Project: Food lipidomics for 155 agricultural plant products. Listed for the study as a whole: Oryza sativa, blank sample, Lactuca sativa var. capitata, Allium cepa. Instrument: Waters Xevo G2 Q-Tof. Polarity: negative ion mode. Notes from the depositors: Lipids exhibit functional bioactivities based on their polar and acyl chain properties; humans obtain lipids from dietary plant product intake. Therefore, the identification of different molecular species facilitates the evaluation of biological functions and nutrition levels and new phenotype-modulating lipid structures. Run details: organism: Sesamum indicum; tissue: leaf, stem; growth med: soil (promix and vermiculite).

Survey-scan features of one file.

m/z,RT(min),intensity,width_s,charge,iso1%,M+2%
148.055,12.29,1.9e2,2,-,-,-
136.050,12.30,3.3e2,2,-,-,-
142.881,12.30,2.9e2,2,-,-,-
182.836,12.31,4.9e2,2,-,-,-
324.709,12.31,3.7e2,1,-,-,-
142.884,12.31,2.4e2,2,-,-,-
695.472,12.32,2.8e2,3,-,-,-
187.945,12.32,2.2e2,2,-,-,-
195.815,12.32,2.9e2,1,-,-,-
937.533,12.33,1.9e2,2,-,-,-
139.007,12.34,1.5e2,2,-,-,-
201.957,12.34,1.4e2,3,-,-,-
123.059,12.36,2.0e2,2,-,-,-
221.841,12.36,4.3e2,2,-,-,-
187.941,12.36,5.7e2,1,-,-,-
111.008,12.37,1.5e2,3,-,-,-
195.806,12.37,2.5e2,3,-,-,-
320.716,12.38,4.5e2,3,-,-,-
101.936,12.38,3.1e2,1,-,-,-
127.050,12.39,4.0e2,1,-,-,-
142.882,12.39,3.4e2,2,-,-,-
324.713,12.39,2.5e2,3,-,-,-
123.056,12.39,1.8e2,6,-,-,-
144.923,12.40,5.2e2,1,-,-,-
138.019,12.40,1.4e2,2,-,-,-
144.885,12.40,3.1e2,2,-,-,-
219.845,12.41,4.0e2,8,-,-,-
288.754,12.41,1.7e2,4,-,-,-
191.026,12.41,1.8e2,2,-,-,-
197.811,12.42,3.7e2,4,-,-,-
148.051,12.42,2.5e2,1,-,-,-
171.943,12.42,1.2e2,2,-,-,-
324.715,12.43,1.4e2,2,-,-,-
221.850,12.43,2.6e2,1,-,-,-
195.808,12.44,2.0e2,2,-,-,-
320.718,12.45,4.3e2,1,-,-,-
191.020,12.45,3.9e2,2,-,-,-
695.457,12.45,2.4e2,7,-,-,-
137.011,12.46,2.1e2,2,-,-,-
162.893,12.46,1.5e2,3,-,-,-
